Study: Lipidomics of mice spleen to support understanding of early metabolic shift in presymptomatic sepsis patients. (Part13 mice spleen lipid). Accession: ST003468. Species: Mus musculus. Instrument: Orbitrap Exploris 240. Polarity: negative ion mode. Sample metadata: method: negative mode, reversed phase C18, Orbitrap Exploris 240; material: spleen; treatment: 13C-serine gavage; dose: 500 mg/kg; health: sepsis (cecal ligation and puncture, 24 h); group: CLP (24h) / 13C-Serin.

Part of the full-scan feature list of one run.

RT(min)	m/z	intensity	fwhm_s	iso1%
6.30	797.165	7.0e6	7	67
6.30	683.172	6.6e6	6	64
6.30	746.168	3.4e6	7	68
6.30	521.083	1.2e6	7	43
6.31	729.178	3.3e7	6	67
6.31	593.122	1.4e7	6	55
6.31	810.035	6.6e6	6	53
6.31	818.066	6.4e6	7	68
6.31	808.037	5.8e6	6	79
6.31	799.143	5.8e6	7	74
6.31	828.094	1.5e6	7	65
6.34	826.560	3.0e6	7	45
6.34	817.157	1.1e6	6	69
6.50	762.507	1.9e6	7	-
6.50	814.030	1.0e6	6	45
6.52	808.037	7.2e6	6	76
6.52	724.144	1.1e6	7	40
6.54	799.138	1.6e7	6	75
6.54	818.066	1.6e7	6	65
6.54	810.034	8.6e6	6	56
6.54	763.510	1.1e6	6	-
6.54	816.071	9.6e5	6	-
6.55	719.149	1.1e7	7	68
6.55	828.094	8.8e6	7	58
6.55	202.079	6.3e6	7	11
6.55	755.174	2.0e6	6	-
6.55	740.546	1.8e6	6	50
6.55	773.069	1.5e6	6	52
6.55	203.087	1.4e6	8	-
6.55	841.071	8.7e5	6	64
6.56	746.168	6.3e6	7	63
6.56	756.174	1.6e6	6	55
6.57	593.122	1.9e8	6	57
6.57	683.172	3.2e7	6	65
6.57	797.165	6.7e6	9	69
6.57	639.128	6.5e6	6	53
6.57	729.177	2.7e6	9	64
6.57	521.082	1.4e6	7	-
6.62	893.155	1.5e6	20	87
6.63	546.189	6.8e6	7	30
6.63	550.183	1.9e6	7	36
6.63	221.025	1.0e6	14	-
6.64	556.217	2.6e6	5	33
6.64	600.225	1.1e6	6	52
6.66	206.973	6.9e6	14	5
6.66	591.329	1.6e6	7	36
6.66	547.322	9.4e5	7	35
6.77	747.565	7.3e6	8	47
6.77	817.157	8.9e5	6	79
6.78	909.550	8.7e5	7	53
6.80	850.559	6.0e6	8	54
6.81	249.978	1.3e6	3	-
6.81	235.926	1.1e6	3	-
6.89	750.529	2.2e6	9	46
6.99	782.637	1.2e6	9	51
7.02	876.575	1.1e6	10	58
7.03	834.528	4.9e6	8	56
7.16	776.544	4.1e6	16	47
7.16	887.193	3.1e6	6	75
7.16	898.087	1.7e6	6	64
7.16	896.089	1.4e6	6	74
7.17	906.118	1.5e6	7	67
7.24	953.536	1.2e6	7	54
7.25	885.549	2.0e7	7	52
7.31	826.560	2.6e7	8	52
7.31	762.507	7.5e6	8	49
7.32	894.547	1.7e6	9	57
7.32	956.517	9.4e5	10	53
7.37	210.950	9.8e5	77	-
7.40	746.513	1.2e6	9	-
7.47	747.517	1.3e6	11	56
7.49	932.105	2.4e6	8	85
7.49	749.580	9.3e5	8	45
7.50	896.186	2.2e6	7	76
7.51	869.165	4.3e6	7	75
7.51	947.181	3.3e6	7	82
7.51	903.153	1.5e6	6	75
7.52	789.144	2.6e6	7	66
7.53	743.139	4.7e7	7	70
7.53	788.523	6.9e6	9	57
7.53	852.575	6.3e6	11	54
7.53	202.079	1.9e6	14	11
7.54	810.528	6.2e6	9	49
7.54	833.189	4.0e6	7	75
7.54	817.156	3.1e6	7	74
7.54	815.178	1.0e6	7	82
7.55	727.108	1.8e6	7	74
7.56	803.196	2.7e6	6	70
7.56	744.563	1.1e6	7	55
7.62	802.560	2.3e7	9	49
7.62	932.517	9.8e5	10	59
7.63	667.141	2.0e7	7	64
7.63	595.101	4.9e6	7	54
7.63	870.547	1.9e6	10	51
7.63	713.146	1.3e6	7	68
7.63	836.543	1.2e6	9	-
7.64	793.168	1.8e6	7	78
7.64	871.184	1.6e6	7	70
7.66	902.113	4.1e6	7	79
7.66	892.084	2.8e6	7	73
7.66	873.157	2.8e6	9	78
7.67	796.166	9.1e5	7	-
7.67	820.187	8.7e5	7	76
7.81	843.167	9.9e5	8	73
7.82	786.528	1.8e6	9	50
7.83	862.092	9.3e5	6	66
7.86	743.139	1.9e6	7	73
7.87	738.508	1.0e7	9	49
7.87	828.575	5.2e6	11	51
8.02	1032.091	5.7e6	12	67
8.02	1042.120	5.6e6	14	68
8.02	1040.122	4.8e6	14	93
8.02	1030.093	4.2e6	12	76
8.02	1050.151	2.8e6	14	86
8.02	969.224	1.8e6	9	-
8.04	951.234	3.7e7	7	89
8.04	313.078	1.4e7	7	22
8.04	1021.197	9.9e6	12	86
8.04	239.060	8.8e6	8	-
8.04	223.028	5.0e6	7	-
8.04	202.079	2.1e6	16	-
8.04	297.047	1.4e6	8	-
8.04	241.056	9.0e5	8	-
8.06	941.205	4.7e6	8	80
8.06	968.223	2.1e6	9	-
8.06	387.097	1.8e6	7	35
8.06	970.223	1.8e6	9	57
8.06	240.058	1.3e6	7	9
8.06	1019.221	1.2e6	10	97
8.06	977.230	1.1e6	7	93
8.07	461.116	1.2e6	8	47
8.11	764.523	9.8e6	9	49
8.13	815.178	1.3e6	9	74
8.14	743.139	4.2e7	9	72
8.14	797.604	6.1e6	9	50
8.14	833.189	4.8e6	10	-
8.14	835.188	3.5e6	8	52
8.14	789.144	3.1e6	8	69
8.16	932.106	4.5e6	7	77
8.18	947.181	6.0e6	8	78
8.18	869.165	4.5e6	9	80
8.18	834.189	3.9e6	9	-
8.18	922.077	2.6e6	7	87
8.18	903.152	2.4e6	7	86
8.18	896.185	2.2e6	9	85
8.20	714.508	2.8e6	9	47
8.22	810.565	1.0e6	10	56
8.24	567.088	1.2e6	8	43
8.27	667.141	2.4e6	7	63
8.29	746.512	1.2e7	9	47
8.30	814.500	1.1e6	9	44
8.46	812.544	8.7e5	9	51
8.47	740.523	1.6e6	10	48
8.53	772.528	2.6e6	13	52
8.66	812.581	1.4e6	10	50
8.84	838.596	2.1e6	11	52
8.96	722.513	2.0e7	9	45
8.96	790.500	1.6e6	9	45
8.96	1085.128	1.3e6	10	100
8.97	852.470	9.0e5	9	51
8.98	854.591	1.7e6	10	54
9.03	775.596	1.3e6	9	50
9.05	878.591	1.7e6	9	55
9.06	907.207	8.6e5	9	82
9.07	817.157	3.3e6	9	75
9.07	727.107	1.4e6	9	65
9.12	249.978	9.7e5	3	-
9.13	748.528	5.4e6	16	51
9.14	778.560	3.2e7	10	47
9.14	846.547	2.3e6	11	46
9.14	908.517	1.2e6	12	52
9.17	206.973	5.3e6	43	5
9.21	838.559	1.3e6	10	54
9.33	210.950	9.6e5	97	-
9.43	872.562	1.6e6	14	50
9.44	804.575	1.9e7	14	48
9.44	934.533	8.9e5	14	54
9.51	727.107	1.2e6	10	59
9.52	817.157	2.7e6	11	80
9.52	961.212	2.2e6	9	82
9.52	972.106	1.4e6	8	70
9.52	980.134	1.3e6	8	80
9.52	970.108	1.2e6	9	79
9.52	907.207	9.3e5	10	89
9.55	1021.200	8.8e5	10	98
9.63	249.978	1.1e6	3	-
9.63	235.926	8.7e5	3	-
9.65	766.539	1.6e6	10	45
9.65	788.544	1.3e6	12	-
9.68	582.510	3.9e6	9	42
9.68	572.481	1.5e6	9	37
9.68	599.500	9.5e5	8	-
9.70	650.497	1.9e6	7	41
9.74	854.591	9.4e6	10	52
9.74	790.539	8.0e6	10	53
9.76	249.978	1.2e6	3	-
9.76	235.926	1.0e6	3	-
9.78	830.591	2.8e6	14	52
9.79	803.105	2.2e6	13	73
10.15	965.195	1.4e6	9	94
10.15	893.155	8.8e5	11	79
10.16	830.591	5.2e6	11	52
10.19	716.523	1.5e6	15	48
10.27	1025.161	1.2e6	12	95
10.44	743.139	4.9e6	9	75
10.46	1105.112	2.9e6	18	-
10.48	1124.170	2.2e6	12	-
10.49	766.539	2.4e7	11	49
10.49	1114.140	4.1e6	16	-
10.49	1117.139	3.3e6	16	-
10.49	1126.169	1.9e6	13	62
10.49	1100.213	1.1e6	14	-
10.50	1025.252	3.0e7	9	98
10.50	1095.216	7.3e6	14	104
10.50	1015.224	3.4e6	11	100
10.50	1043.243	2.2e6	11	92
10.50	202.079	2.0e6	10	13
10.50	834.526	2.0e6	12	54
10.51	313.078	6.9e6	9	22
10.51	223.028	4.4e6	9	-
10.51	1017.222	3.9e6	11	73
10.51	387.097	2.4e6	9	28
10.51	896.496	1.3e6	10	49
10.51	1051.249	9.6e5	10	95
10.52	239.060	6.1e6	9	-
10.52	240.058	8.9e5	8	12
10.53	1097.215	6.8e6	14	60
10.53	1042.242	2.4e6	10	-
10.53	1125.171	2.1e6	13	-
10.53	1093.240	1.4e6	12	87
10.53	1110.107	1.0e6	18	-
10.54	1115.141	3.8e6	16	-
10.54	1119.137	1.2e6	16	-
10.55	1116.139	4.6e6	16	-
10.55	1106.110	4.3e6	18	79
10.56	742.539	9.5e5	16	48
10.57	1118.137	2.2e6	16	-
10.59	1104.112	3.0e6	18	-
10.62	792.553	1.6e6	10	57
10.90	764.581	9.6e5	14	44
10.93	742.539	2.8e6	11	48
11.01	750.544	3.3e6	11	47
11.04	206.973	3.1e6	154	-
11.04	774.544	2.3e6	11	50
11.13	790.596	1.6e6	16	49
11.41	988.046	1.0e6	10	67
11.92	750.544	5.2e6	12	49
12.15	806.591	1.6e6	13	48
12.54	855.659	1.8e6	12	54
12.54	1044.126	1.4e6	11	83
12.55	1035.230	1.5e6	11	87
12.56	1046.124	2.0e6	12	64
12.56	1054.155	9.3e5	11	93
12.57	832.607	1.1e6	27	-
12.77	1011.200	1.3e6	11	97
12.77	1079.188	1.1e6	12	96
12.81	794.570	2.1e6	12	50
13.04	1102.087	1.4e6	7	71
13.04	1100.089	1.2e6	7	97
13.04	1092.058	8.7e5	7	75
13.06	965.195	2.7e6	7	88
13.06	875.145	9.6e5	7	81
13.06	1028.191	9.5e5	7	96
13.07	1079.188	1.2e6	7	91
13.15	593.122	1.1e6	5	56
13.16	1178.124	2.2e6	7	99
13.16	1189.160	1.9e6	7	-
13.17	1169.236	5.4e6	6	102
13.17	1117.270	3.4e6	5	88
13.17	1180.127	3.3e6	7	76
13.17	1198.190	8.9e5	6	117
13.18	1099.271	7.1e7	3	101
13.18	239.060	2.3e7	3	-
13.18	1091.241	8.7e6	4	70
13.18	1090.243	7.2e6	4	-
13.18	1089.242	6.1e6	5	-
13.18	202.079	5.0e6	5	11
13.18	1116.270	2.9e6	5	-
13.18	224.027	2.8e6	3	-
13.18	1190.158	2.4e6	8	78
13.18	225.025	2.1e6	3	-
13.18	1167.258	2.1e6	5	81
13.18	1125.268	1.2e6	4	101
13.19	223.028	2.0e7	3	-
13.19	313.078	8.5e6	3	24
13.19	387.097	4.1e6	3	27
13.19	1071.167	3.9e6	5	90
13.19	240.059	2.9e6	3	-
13.19	241.056	2.4e6	3	-
13.19	1115.210	1.7e6	4	105
13.19	297.047	1.6e6	4	-
13.19	203.087	1.5e6	5	-
13.20	965.195	2.1e7	4	95
13.20	875.144	7.9e6	4	77
13.20	744.554	5.3e6	5	43
13.20	803.105	1.2e6	5	77
13.20	893.155	1.1e6	8	-
13.20	812.541	9.5e5	5	37
13.20	1030.161	9.4e5	3	-
13.21	1188.158	1.9e6	8	-
13.21	1003.170	1.6e6	5	63
13.21	894.156	1.1e6	7	83
13.26	1011.200	2.3e6	7	99
13.27	778.575	8.6e5	5	58
13.30	1081.187	1.8e6	8	-
13.30	1001.171	1.3e6	5	87
13.30	1030.184	9.4e5	4	67
13.31	852.656	1.5e6	4	63
13.39	1230.205	1.1e6	12	-
13.40	1025.162	2.0e7	5	96
13.40	1011.200	6.0e6	7	92
13.40	1088.157	1.3e6	5	96
13.41	778.575	5.3e6	4	47
13.41	1139.154	2.9e6	5	108
13.41	1063.137	1.5e6	5	79
13.41	1061.139	1.2e6	5	103
13.41	935.111	9.5e5	5	75
13.41	1086.131	9.0e5	13	93
13.43	951.233	3.2e6	4	87
13.45	1014.199	2.8e6	7	58
13.49	1092.058	1.4e6	4	84
13.50	965.195	2.7e7	4	92
13.50	875.145	9.6e6	4	84
13.50	1079.187	5.2e6	6	96
13.50	1003.170	4.7e6	5	73
13.50	878.143	4.1e6	4	-
13.50	1001.171	4.0e6	5	96
13.50	1028.189	2.8e6	4	90
13.50	1100.089	2.3e6	4	85
13.50	803.105	1.7e6	4	-
13.50	1090.059	9.8e5	4	91
13.50	880.141	9.2e5	4	-
13.50	1024.177	9.1e5	4	-
13.50	1153.188	8.6e5	10	-
13.52	780.591	1.1e6	4	57
13.53	951.234	2.2e7	3	89
13.53	1019.221	5.4e6	3	89
13.53	941.205	3.7e6	3	81
13.53	815.178	2.1e6	3	74
13.53	905.228	1.7e6	3	85
13.53	743.139	9.8e5	3	63
13.53	593.122	9.7e5	3	49
13.55	728.560	1.1e6	5	42
13.56	1120.143	1.3e6	3	-
13.56	1118.144	9.3e5	3	80
13.57	965.195	2.8e7	4	91
13.57	875.145	1.1e7	4	83
13.57	803.105	2.1e6	3	72
13.57	1109.249	1.8e6	3	104
13.57	893.155	1.5e6	4	78
13.58	1011.200	7.1e6	3	88
13.60	925.662	3.0e6	5	58
13.60	778.575	2.1e6	4	53
13.60	987.632	9.4e5	5	52
13.61	857.675	2.1e7	4	54
13.61	313.078	1.1e7	3	24
13.61	202.079	5.6e6	5	12
13.61	297.047	2.7e6	3	13
13.61	203.087	1.7e6	4	-
13.61	387.097	1.7e6	3	39
13.61	1199.286	1.2e6	3	87
13.62	1173.290	7.2e7	3	110
13.62	223.028	2.4e7	3	-
13.62	239.060	2.3e7	3	-
13.62	1165.261	6.4e6	4	79
13.62	1164.263	5.1e6	4	-
13.62	1243.261	5.0e6	4	97
13.62	1163.264	4.2e6	4	-
13.62	224.027	3.2e6	3	-
13.62	240.059	2.9e6	3	8
13.62	1190.281	2.8e6	4	105
13.62	241.056	2.5e6	3	-
13.62	1241.277	2.4e6	4	116
13.62	225.025	2.2e6	3	-
13.62	1086.128	1.5e6	5	89
13.62	993.649	1.1e6	6	67
13.62	847.645	9.2e5	5	58
13.63	831.659	5.9e6	5	51
13.63	1175.184	2.0e6	7	107
13.63	1272.208	1.2e6	6	122
13.63	1085.127	1.2e6	5	-
13.64	815.178	6.6e6	4	77
13.64	743.139	4.2e6	4	74
13.64	1262.178	1.7e6	6	108
13.64	899.647	1.1e6	4	44
13.64	905.228	1.0e6	4	85
13.65	1115.211	8.5e6	7	100
13.65	1025.161	5.1e6	8	98
13.65	1254.148	1.1e6	8	76
13.66	1229.205	1.4e6	5	95
13.76	1019.221	3.1e6	5	89
13.77	815.178	6.8e6	4	80
13.77	593.122	4.2e6	4	52
13.77	905.228	4.0e6	4	86
13.77	941.204	2.5e6	4	94
13.77	968.224	1.8e6	4	85
13.77	639.128	1.6e6	4	54
13.77	743.139	1.4e6	5	70
13.78	1217.134	1.1e6	8	114
13.83	638.573	1.1e6	4	48
